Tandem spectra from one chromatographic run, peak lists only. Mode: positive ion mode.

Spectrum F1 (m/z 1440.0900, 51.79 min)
# mass, Height
98.984, 4.6
125.000, 13.2
184.073, 100.0
185.077, 11.3
186.077, 2.6

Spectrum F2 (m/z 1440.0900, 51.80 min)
# mass, Height
706.646, 80.5
707.561, 86.6
708.517, 21.0
720.594, 11.1
721.592, 12.9
732.658, 79.8
733.578, 100.0
734.506, 24.6
746.628, 11.9
747.625, 13.8
889.624, 4.4
890.645, 5.6
916.686, 6.1
1380.069, 6.0

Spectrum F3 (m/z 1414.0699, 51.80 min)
# mass, Height
706.595, 82.8
707.560, 100.0
708.555, 25.2
720.597, 11.8
721.567, 14.7
722.647, 4.0
889.589, 5.6
890.636, 7.5
891.695, 2.2
1354.049, 2.8
1355.053, 2.3

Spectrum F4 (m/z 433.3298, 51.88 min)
# mass, Height
85.117, 47.1
99.046, 20.4
123.099, 7.1
127.082, 61.5
141.122, 83.6
149.007, 29.2
275.074, 100.0
289.060, 90.2
293.239, 33.0
307.191, 28.0
375.353, 8.1
377.307, 15.9
414.451, 13.5
415.424, 78.0

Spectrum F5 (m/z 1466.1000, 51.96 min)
# mass, Height
732.646, 57.3
733.622, 100.0
734.583, 53.9
746.659, 9.0
747.654, 13.4
748.641, 7.9
915.637, 2.4
916.718, 5.9
917.793, 4.1
1407.137, 5.3

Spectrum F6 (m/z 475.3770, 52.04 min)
# mass, Height
99.096, 38.3
113.084, 25.5
141.093, 56.1
155.109, 40.6
169.208, 35.9
289.160, 72.7
303.143, 58.5
307.234, 35.6
317.117, 63.0
321.210, 25.8
335.301, 25.8
417.338, 21.4
419.290, 100.0
457.480, 91.6

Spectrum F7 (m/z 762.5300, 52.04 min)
# mass, Height
184.073, 100.0
185.076, 15.6
186.077, 11.0
577.516, 11.7
621.483, 2.1

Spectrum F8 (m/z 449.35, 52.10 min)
# mass, Height
85.119, 17.5
99.135, 17.4
123.144, 8.3
141.125, 57.9
142.126, 37.8
149.023, 6.9
289.146, 26.4
290.202, 55.8
291.166, 58.5
308.251, 15.9
309.230, 26.1
413.416, 19.7
431.443, 100.0
432.224, 6.9

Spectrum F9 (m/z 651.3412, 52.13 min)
# mass, Height
295.271, 61.3
321.963, 33.2
591.516, 2.5
595.348, 6.2
632.779, 3.6
634.190, 100.0

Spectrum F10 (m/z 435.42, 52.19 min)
# mass, Height
239.182, 7.0
267.284, 7.8
281.216, 9.9
291.361, 7.2
295.267, 11.1
309.275, 12.8
323.293, 12.9
337.320, 13.4
351.328, 15.6
365.347, 9.6
379.276, 10.2
389.386, 6.7
399.392, 10.3
417.387, 100.0

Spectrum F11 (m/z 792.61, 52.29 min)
# mass, Height
184.018, 11.3
605.584, 13.8
606.663, 17.9
607.599, 100.0
651.563, 12.8
733.533, 11.0
734.608, 25.0
774.676, 2.6
775.691, 2.1

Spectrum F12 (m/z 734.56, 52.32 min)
# mass, Height
184.051, 100.0
185.047, 27.8
186.052, 10.1

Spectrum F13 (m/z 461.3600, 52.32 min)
# mass, Height
95.085, 3.3
97.101, 2.7
109.101, 4.7
111.116, 2.9
123.116, 3.8
137.132, 2.5
149.023, 100.0
149.059, 5.5
167.033, 3.2

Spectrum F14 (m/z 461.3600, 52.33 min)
# mass, Height
83.069, 7.7
85.099, 35.3
99.083, 39.2
113.083, 8.5
141.077, 83.4
149.007, 18.8
155.141, 61.5
167.089, 4.2
289.129, 100.0
301.982, 4.1
303.128, 82.1
307.146, 47.4
321.232, 33.5
443.430, 26.7

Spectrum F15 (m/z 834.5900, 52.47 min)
# mass, Height
184.045, 100.0
185.041, 23.0
186.056, 7.7
227.150, 16.1
309.265, 25.4
627.577, 2.0
647.666, 2.2
649.512, 15.1
747.539, 6.7
816.661, 4.2
817.657, 2.0

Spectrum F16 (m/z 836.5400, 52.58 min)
# mass, Height
95.085, 7.2
109.100, 4.7
120.966, 4.8
184.073, 100.0
185.076, 15.1
186.077, 14.9
207.997, 19.4
227.200, 10.0
228.203, 7.3
262.050, 23.2
309.277, 8.5
310.282, 5.9
341.303, 11.5
651.531, 29.3

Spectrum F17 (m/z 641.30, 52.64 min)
# mass, Height
249.267, 3.4
267.241, 56.7
340.018, 24.3
622.792, 4.9
624.213, 100.0
624.859, 2.5

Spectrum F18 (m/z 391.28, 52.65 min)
# mass, Height
71.089, 13.3
109.091, 2.1
113.116, 27.7
149.002, 100.0
163.153, 2.2
167.008, 20.1
261.005, 16.4
278.231, 2.6
279.150, 85.6
373.389, 15.7

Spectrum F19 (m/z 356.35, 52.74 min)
# mass, Height
328.320, 100.0

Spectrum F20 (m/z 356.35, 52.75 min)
# mass, Height
282.341, 4.1
328.347, 100.0
329.277, 5.9

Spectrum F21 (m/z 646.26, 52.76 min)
# mass, Height
283.354, 7.5
309.309, 22.1
361.307, 8.6
364.292, 23.7
589.584, 12.6
590.479, 11.9
601.968, 7.0
610.708, 10.9
611.604, 7.0
614.616, 13.0
627.751, 42.0
628.596, 100.0
629.313, 39.3
637.770, 8.0

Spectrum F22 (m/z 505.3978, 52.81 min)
# mass, Height
123.150, 4.4
137.118, 5.1
251.293, 6.5
392.457, 19.8
431.530, 4.9
445.449, 7.2
447.540, 10.5
449.369, 29.5
463.406, 6.5
469.506, 8.3
475.423, 10.1
486.560, 4.3
487.509, 100.0
488.503, 6.4

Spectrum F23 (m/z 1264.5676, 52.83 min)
# mass, Height
307.225, 43.6
308.192, 14.5
309.283, 100.0
336.390, 8.5
782.632, 33.0
783.526, 19.8
948.703, 8.6
1011.179, 9.0
1061.714, 12.7
1166.756, 8.4
1170.506, 7.1
1228.875, 30.4
1246.980, 25.2
1248.074, 12.8

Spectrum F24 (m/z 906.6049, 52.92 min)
# mass, Height
227.189, 19.1
308.114, 12.1
309.298, 100.0
310.285, 53.3
353.408, 13.8
721.851, 11.3
846.671, 27.6
847.659, 22.9
848.807, 11.0
871.045, 11.9
872.728, 15.4
876.277, 9.9
888.780, 54.7
889.868, 17.4

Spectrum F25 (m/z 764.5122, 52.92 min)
# mass, Height
91.054, 4.0
93.069, 2.5
95.085, 5.1
105.069, 2.7
109.101, 3.2
119.085, 2.8
124.999, 7.3
131.085, 3.1
184.073, 100.0
185.076, 2.7
227.200, 30.9
255.231, 23.7
283.263, 32.1
623.502, 3.3

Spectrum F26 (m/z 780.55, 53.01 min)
# mass, Height
95.085, 2.4
146.981, 100.0
184.073, 34.7
237.221, 2.0
439.221, 3.8
467.252, 2.9
575.502, 50.4
597.483, 74.5
721.476, 14.3
780.550, 4.0

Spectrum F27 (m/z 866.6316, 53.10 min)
# mass, Height
184.081, 10.3
653.580, 3.8
680.754, 3.1
681.685, 100.0
735.741, 5.8
808.580, 25.3
848.742, 3.6

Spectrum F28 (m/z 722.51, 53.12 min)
# mass, Height
184.044, 71.6
185.074, 16.3
186.038, 6.0
359.245, 33.0
361.255, 17.7
362.204, 58.2
364.227, 100.0
365.396, 3.3
581.458, 4.7
598.486, 8.3
662.480, 5.7
666.472, 2.5
677.395, 2.7
704.583, 23.7

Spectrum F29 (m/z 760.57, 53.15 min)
# mass, Height
184.086, 100.0
185.085, 29.7
186.073, 10.5

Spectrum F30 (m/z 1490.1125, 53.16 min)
# mass, Height
732.681, 98.7
733.651, 84.7
746.664, 13.2
747.699, 12.6
758.669, 100.0
759.665, 98.1
772.654, 14.2
773.701, 12.8
915.693, 4.9
916.749, 6.3
941.807, 5.1
942.725, 6.0
1432.181, 9.2

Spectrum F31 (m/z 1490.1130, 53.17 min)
# mass, Height
732.581, 88.8
746.581, 12.6
758.587, 100.0
772.630, 13.5
915.631, 5.1
941.659, 5.7
1431.042, 4.9

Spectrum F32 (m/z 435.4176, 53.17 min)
# mass, Height
95.085, 84.0
97.101, 35.6
109.101, 100.0
111.116, 24.4
113.059, 32.6
121.101, 17.8
123.117, 83.1
137.096, 19.8
137.132, 92.3
151.148, 33.6
165.127, 20.9
165.164, 19.7
179.179, 17.1
183.138, 22.7

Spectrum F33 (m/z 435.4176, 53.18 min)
# mass, Height
239.240, 9.5
253.264, 9.0
267.268, 11.3
281.280, 14.3
291.319, 7.9
295.296, 16.8
309.334, 17.2
323.322, 14.5
337.356, 17.6
351.362, 22.1
365.360, 13.9
379.427, 9.1
399.437, 12.2
417.444, 100.0

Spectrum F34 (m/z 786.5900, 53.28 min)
# mass, Height
124.999, 8.6
184.073, 100.0
185.076, 22.3
186.077, 10.7

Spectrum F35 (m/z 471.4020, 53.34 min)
# mass, Height
89.040, 3.7
134.995, 36.7
201.117, 4.2
247.152, 30.8
358.105, 4.2
359.262, 100.0

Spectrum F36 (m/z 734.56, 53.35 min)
# mass, Height
184.042, 100.0
185.050, 27.9
186.058, 10.6

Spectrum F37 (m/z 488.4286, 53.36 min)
# mass, Height
149.149, 3.6
192.126, 3.0
234.257, 2.2
250.255, 4.6
432.463, 7.6
470.531, 37.0
471.429, 100.0

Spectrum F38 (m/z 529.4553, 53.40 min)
# mass, Height
172.149, 5.8
204.187, 6.6
301.255, 5.8
328.248, 6.9
407.326, 6.0
427.432, 5.8
436.737, 8.6
455.459, 7.2
473.405, 30.1
483.530, 6.9
493.536, 7.8
501.558, 8.3
511.532, 100.0
512.463, 23.3

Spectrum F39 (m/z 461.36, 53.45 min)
# mass, Height
85.120, 39.0
99.117, 41.3
141.126, 73.3
149.003, 17.6
155.117, 54.0
167.166, 4.9
207.124, 4.6
289.090, 100.0
303.114, 87.7
307.175, 34.2
321.197, 28.9
405.394, 4.5
415.357, 4.0
443.422, 20.9

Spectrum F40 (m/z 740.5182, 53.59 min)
# mass, Height
91.054, 9.8
95.085, 17.8
105.069, 10.5
109.101, 11.8
119.085, 13.5
123.116, 7.4
133.101, 11.4
184.073, 70.7
203.179, 17.4
239.236, 10.1
313.273, 100.0
330.279, 10.9
367.283, 8.0
599.502, 93.9

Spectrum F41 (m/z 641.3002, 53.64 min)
# mass, Height
249.263, 4.9
267.269, 54.6
340.038, 18.5
622.804, 7.9
624.229, 100.0

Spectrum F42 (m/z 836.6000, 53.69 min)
# mass, Height
184.060, 55.8
185.052, 13.5
186.051, 4.6
651.565, 100.0
678.495, 2.8
738.732, 2.3
749.670, 3.0

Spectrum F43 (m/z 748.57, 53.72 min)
# mass, Height
184.052, 100.0
185.059, 26.3
186.054, 9.4
359.275, 6.8
361.235, 4.1
362.261, 3.8
364.251, 2.8
387.252, 2.3
388.300, 15.3
390.272, 27.9
624.614, 4.0
730.583, 9.5

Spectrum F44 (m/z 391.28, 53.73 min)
# mass, Height
113.083, 31.0
123.090, 2.1
149.002, 100.0
167.019, 20.3
261.076, 15.2
279.133, 91.7
373.320, 15.9

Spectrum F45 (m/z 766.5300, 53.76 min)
# mass, Height
91.054, 3.5
93.069, 2.8
95.085, 5.8
105.069, 2.8
109.101, 3.8
119.085, 3.4
121.101, 2.9
124.999, 3.6
131.085, 3.0
133.101, 2.6
184.073, 100.0
203.179, 2.6
339.288, 11.6
625.516, 37.3

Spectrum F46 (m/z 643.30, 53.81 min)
# mass, Height
267.253, 30.7
268.332, 9.8
340.025, 5.9
341.119, 8.6
342.148, 14.4
625.117, 10.4
626.259, 100.0

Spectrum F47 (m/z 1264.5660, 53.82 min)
# mass, Height
307.195, 23.5
575.548, 84.5
638.496, 19.8
662.263, 32.9
690.515, 22.9
737.457, 39.0
786.017, 18.3
826.253, 28.9
863.858, 20.8
1061.888, 73.8
1152.169, 70.5
1211.108, 21.7
1246.067, 36.0
1247.044, 100.0

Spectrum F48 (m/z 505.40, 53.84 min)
# mass, Height
123.067, 8.2
151.119, 5.1
165.120, 7.6
193.191, 5.2
431.435, 5.2
445.341, 4.6
446.427, 5.2
447.392, 9.2
449.418, 32.4
459.495, 7.6
469.367, 6.8
475.519, 5.4
487.512, 100.0
488.454, 13.6

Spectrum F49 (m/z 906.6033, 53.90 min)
# mass, Height
255.248, 18.2
309.353, 20.5
337.395, 21.0
624.349, 28.1
721.753, 14.2
723.715, 24.2
819.584, 14.5
846.703, 93.3
847.642, 78.3
848.642, 39.8
872.920, 19.1
877.148, 41.8
888.773, 100.0
889.792, 35.7

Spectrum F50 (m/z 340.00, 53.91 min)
# mass, Height
91.008, 8.2
95.085, 3.0
104.016, 3.8
105.024, 5.7
121.019, 6.8
130.991, 100.0
196.983, 13.8
218.985, 8.5
230.021, 5.9
248.010, 4.1
263.009, 2.6
276.042, 69.5
309.992, 2.7
340.004, 73.9

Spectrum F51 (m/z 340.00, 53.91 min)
# mass, Height
104.052, 10.1
124.056, 5.1
131.046, 4.8
197.151, 6.6
219.121, 13.4
230.041, 5.2
263.027, 36.0
265.221, 5.4
266.274, 8.8
276.083, 100.0
303.259, 6.5
304.354, 10.4
321.681, 13.4
323.366, 10.1

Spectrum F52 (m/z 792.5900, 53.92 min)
# mass, Height
184.052, 56.1
185.047, 2.1
605.583, 3.2
606.599, 4.6
607.596, 24.5
649.568, 6.8
650.643, 20.4
651.575, 100.0

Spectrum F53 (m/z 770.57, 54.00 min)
# mass, Height
184.043, 100.0
587.656, 2.2
627.646, 5.7
628.723, 3.1
629.656, 31.9
710.587, 12.7
711.575, 17.1
727.721, 3.7
752.791, 3.3
753.476, 5.7

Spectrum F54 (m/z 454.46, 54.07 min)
# mass, Height
123.156, 10.3
167.142, 9.6
191.193, 2.2
297.304, 2.4
398.364, 3.3
399.206, 2.5
401.445, 11.3
408.495, 3.1
418.409, 2.1
419.463, 100.0
424.510, 4.7
436.494, 21.8
437.472, 42.6
454.459, 12.9

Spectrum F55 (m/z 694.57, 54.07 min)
# mass, Height
184.073, 100.0
185.076, 27.0
186.077, 12.4

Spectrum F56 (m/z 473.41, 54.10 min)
# mass, Height
132.104, 10.9
134.972, 38.9
135.974, 15.2
136.971, 13.9
247.009, 14.2
248.096, 25.5
249.109, 18.3
342.369, 17.0
351.308, 6.5
359.285, 19.3
360.294, 62.7
361.238, 100.0
417.247, 30.6
455.398, 15.5

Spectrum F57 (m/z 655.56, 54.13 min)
# mass, Height
185.152, 23.4
201.220, 25.6
203.155, 29.0
297.224, 34.1
315.392, 23.5
341.380, 86.6
342.377, 23.0
353.386, 23.2
367.406, 67.9
371.257, 100.0
509.524, 47.0
531.547, 27.6
599.490, 41.8
637.637, 91.5

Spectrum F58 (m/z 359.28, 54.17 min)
# mass, Height
117.035, 30.3
131.146, 25.4
133.152, 26.7
134.974, 100.0
149.188, 23.8
173.191, 37.2
201.257, 33.2
211.211, 26.7
247.088, 36.6
251.082, 34.4
267.293, 88.0
303.266, 60.3
331.376, 23.4
341.348, 51.6

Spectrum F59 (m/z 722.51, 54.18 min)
# mass, Height
125.000, 2.1
184.073, 100.0
185.076, 21.4
186.077, 8.6
227.200, 9.4
228.203, 5.6
255.231, 4.3
256.234, 2.9
266.284, 3.8
283.262, 8.3
284.266, 7.8
359.257, 12.0
364.260, 5.1

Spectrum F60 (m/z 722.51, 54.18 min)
# mass, Height
184.093, 15.3
185.085, 3.9
227.200, 3.5
284.314, 3.6
336.200, 2.3
359.280, 32.7
362.326, 4.8
364.277, 100.0
365.065, 3.2
581.573, 4.1
704.620, 19.5
705.654, 2.3

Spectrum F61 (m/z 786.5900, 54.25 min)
# mass, Height
184.048, 100.0
185.062, 25.6
186.052, 11.0

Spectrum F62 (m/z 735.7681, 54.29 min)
# mass, Height
184.073, 100.0
185.076, 8.3
186.077, 4.2
278.283, 2.0
361.273, 5.3
368.388, 63.1
369.391, 63.6
376.260, 2.2
387.288, 5.0

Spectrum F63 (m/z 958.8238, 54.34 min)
# mass, Height
255.313, 13.2
307.296, 19.6
308.131, 17.2
309.366, 15.6
615.717, 14.4
718.503, 12.9
824.963, 12.4
842.587, 15.4
883.827, 14.4
898.822, 15.8
924.033, 14.1
936.888, 13.2
940.895, 100.0
941.928, 38.6

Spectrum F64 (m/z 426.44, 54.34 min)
# mass, Height
109.101, 41.2
179.001, 56.1
194.996, 83.2
210.990, 65.1
229.000, 44.6
247.062, 100.0
254.268, 33.6
261.079, 72.7
263.057, 87.3
265.073, 65.8
300.326, 61.2
329.141, 34.5
396.419, 71.2
408.415, 45.2

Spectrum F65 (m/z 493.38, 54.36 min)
# mass, Height
111.130, 5.6
123.111, 10.6
151.163, 10.7
165.213, 6.3
195.105, 5.5
223.063, 13.2
255.155, 12.1
381.292, 88.6
437.372, 6.3
448.387, 12.6
457.471, 13.7
474.526, 15.1
475.490, 100.0
476.456, 5.4

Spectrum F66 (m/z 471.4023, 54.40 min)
# mass, Height
89.080, 3.8
134.968, 32.6
201.140, 4.1
247.086, 30.7
359.266, 100.0

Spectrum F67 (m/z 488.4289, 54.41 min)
# mass, Height
166.180, 3.0
192.163, 3.5
220.250, 2.3
250.303, 11.5
311.268, 6.0
348.330, 4.8
362.447, 11.9
430.509, 3.3
431.353, 3.4
432.455, 5.2
446.655, 5.6
461.651, 3.4
470.477, 29.4
471.515, 100.0

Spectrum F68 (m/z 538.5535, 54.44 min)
# mass, Height
282.353, 2.8
283.281, 2.3
364.444, 4.1
475.468, 3.0
482.503, 2.1
503.545, 6.9
506.484, 2.3
510.475, 2.1
520.742, 66.0
521.522, 100.0
522.201, 4.7

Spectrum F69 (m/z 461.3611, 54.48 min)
# mass, Height
83.104, 8.7
99.111, 48.5
113.101, 8.2
123.159, 4.0
141.094, 87.3
149.006, 16.2
155.155, 66.6
167.041, 4.6
289.171, 95.2
303.124, 100.0
307.181, 45.3
321.160, 34.8
405.493, 5.6
443.501, 33.6

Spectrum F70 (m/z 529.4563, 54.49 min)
# mass, Height
149.129, 2.8
161.096, 2.5
193.225, 2.2
204.227, 3.6
217.109, 18.4
220.249, 6.5
221.230, 5.7
283.257, 2.2
403.492, 2.4
473.317, 9.4
483.496, 8.7
493.706, 4.1
511.512, 100.0
512.593, 7.3

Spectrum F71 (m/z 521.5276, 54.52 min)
# mass, Height
95.085, 48.2
97.101, 81.2
109.101, 100.0
111.116, 85.0
123.117, 70.0
125.132, 36.1
127.111, 16.9
137.132, 50.1
151.148, 66.5
165.163, 22.6
284.331, 28.9
285.334, 21.3
475.468, 12.5
503.457, 15.4

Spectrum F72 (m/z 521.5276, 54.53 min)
# mass, Height
109.083, 12.2
123.071, 22.3
125.094, 20.6
137.069, 15.8
139.127, 12.8
151.146, 33.7
153.105, 9.4
165.169, 16.7
179.211, 12.8
193.177, 25.1
207.172, 7.6
485.550, 25.5
503.536, 100.0
504.472, 10.3

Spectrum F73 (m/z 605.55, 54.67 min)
# mass, Height
137.179, 5.7
149.198, 8.6
151.143, 10.2
247.238, 22.9
249.224, 8.6
265.285, 100.0
267.298, 42.7
321.246, 28.3
341.342, 7.5
531.610, 25.3
549.335, 69.5
586.755, 6.6
587.642, 46.2
588.682, 5.6

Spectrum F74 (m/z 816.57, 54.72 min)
# mass, Height
184.047, 13.5
550.397, 2.2
629.576, 2.4
630.712, 4.6
631.590, 100.0
675.550, 45.7

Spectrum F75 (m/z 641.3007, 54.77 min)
# mass, Height
267.232, 31.7
309.290, 47.0
339.972, 14.7
420.285, 3.9
421.335, 4.1
477.353, 2.7
528.278, 4.0
529.333, 9.1
583.675, 4.8
584.379, 21.7
585.360, 100.0
594.624, 5.2
622.568, 13.4
624.070, 90.1

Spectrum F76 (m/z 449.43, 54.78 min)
# mass, Height
225.191, 20.2
239.212, 18.3
253.201, 23.4
267.249, 25.6
281.256, 28.0
291.164, 18.8
295.254, 24.6
309.259, 37.3
323.305, 27.8
337.307, 22.0
351.341, 19.1
365.289, 30.8
393.385, 17.9
431.451, 100.0

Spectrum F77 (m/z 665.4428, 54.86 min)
# mass, Height
184.064, 3.4
295.359, 3.0
309.246, 19.2
371.043, 24.0
553.543, 10.5
581.493, 3.0
607.671, 4.9
608.506, 24.0
609.530, 100.0
629.633, 4.4
630.635, 10.5
646.738, 4.8
647.704, 44.8
648.608, 32.3

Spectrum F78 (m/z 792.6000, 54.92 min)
# mass, Height
184.095, 21.6
605.615, 2.4
606.658, 4.6
607.625, 19.6
651.596, 100.0
734.723, 2.7

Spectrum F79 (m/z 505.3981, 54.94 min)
# mass, Height
123.149, 6.7
137.160, 3.3
151.185, 4.0
193.241, 3.9
283.017, 3.2
379.408, 3.7
403.400, 3.8
445.354, 3.4
447.521, 5.6
449.376, 13.1
469.417, 7.5
486.501, 5.6
487.518, 100.0
488.484, 14.2

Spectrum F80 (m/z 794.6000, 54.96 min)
# mass, Height
184.057, 100.0
185.020, 18.3
186.004, 4.6
611.488, 11.4
651.578, 6.9
652.649, 11.8
653.589, 91.0
654.197, 2.6
735.537, 59.1

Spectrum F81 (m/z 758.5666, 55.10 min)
# mass, Height
184.034, 100.0
574.543, 4.9
575.530, 2.3
697.695, 5.0
698.545, 42.5
699.526, 18.4

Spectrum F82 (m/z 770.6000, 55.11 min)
# mass, Height
184.055, 100.0
185.025, 26.3
186.039, 9.2
386.265, 2.2
629.568, 9.6
647.585, 4.3
710.565, 2.6
727.520, 45.9

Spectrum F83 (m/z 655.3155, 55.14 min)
# mass, Height
171.182, 4.2
203.174, 7.7
215.200, 3.7
263.315, 8.4
281.243, 86.3
339.937, 35.7
341.337, 15.0
342.347, 3.8
369.319, 19.6
371.249, 14.5
599.447, 7.7
636.611, 18.7
637.714, 63.8
638.337, 100.0

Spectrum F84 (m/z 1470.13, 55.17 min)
# mass, Height
734.595, 61.0
735.595, 100.0
736.580, 54.4
748.584, 7.3
749.612, 13.0
750.601, 8.9
917.700, 3.0
918.654, 5.2
919.634, 4.9
1411.077, 4.6

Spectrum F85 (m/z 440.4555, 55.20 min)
# mass, Height
366.442, 9.9
383.160, 3.7
384.205, 22.9
385.293, 2.7
422.470, 100.0
423.395, 5.5

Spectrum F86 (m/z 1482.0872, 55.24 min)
# mass, Height
716.557, 50.9
717.606, 47.7
734.612, 54.9
735.659, 98.5
736.607, 95.3
737.694, 40.6
746.616, 31.3
747.618, 78.9
748.601, 100.0
749.666, 77.2
750.722, 17.7
762.833, 22.4
766.689, 57.2
767.601, 36.4

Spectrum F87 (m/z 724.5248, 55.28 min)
# mass, Height
266.292, 2.0
336.245, 2.0
361.328, 31.1
364.267, 100.0
583.491, 3.2
668.386, 3.5
706.571, 16.1

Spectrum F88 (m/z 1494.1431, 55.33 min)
# mass, Height
734.669, 98.7
735.643, 81.9
748.655, 13.6
749.681, 13.3
760.678, 100.0
761.646, 99.1
774.676, 13.9
775.685, 14.6
917.729, 5.1
918.683, 6.0
943.767, 4.6
944.753, 6.6
1436.024, 10.6

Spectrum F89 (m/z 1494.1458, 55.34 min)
# mass, Height
734.589, 89.9
735.557, 3.4
748.595, 13.2
760.596, 100.0
761.579, 3.4
774.594, 14.6
917.623, 5.3
943.606, 6.8
1435.043, 5.0

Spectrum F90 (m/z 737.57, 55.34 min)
# mass, Height
124.999, 3.6
184.073, 100.0
185.076, 35.5
186.077, 26.0
187.081, 3.5

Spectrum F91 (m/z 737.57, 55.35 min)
# mass, Height
184.080, 100.0
185.047, 35.9
186.010, 29.7
187.020, 3.1

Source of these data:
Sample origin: Homo sapiens
Instrument: LTQ Orbitrap Velos
This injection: time: 12 h; material: primary human microvascular endothelial cells; method: lipidomics, positive mode, HSS T3 column, LTQ Orbitrap Velos; extract: MPLEx chloroform phase (lipids); treatment: mock infection
Study: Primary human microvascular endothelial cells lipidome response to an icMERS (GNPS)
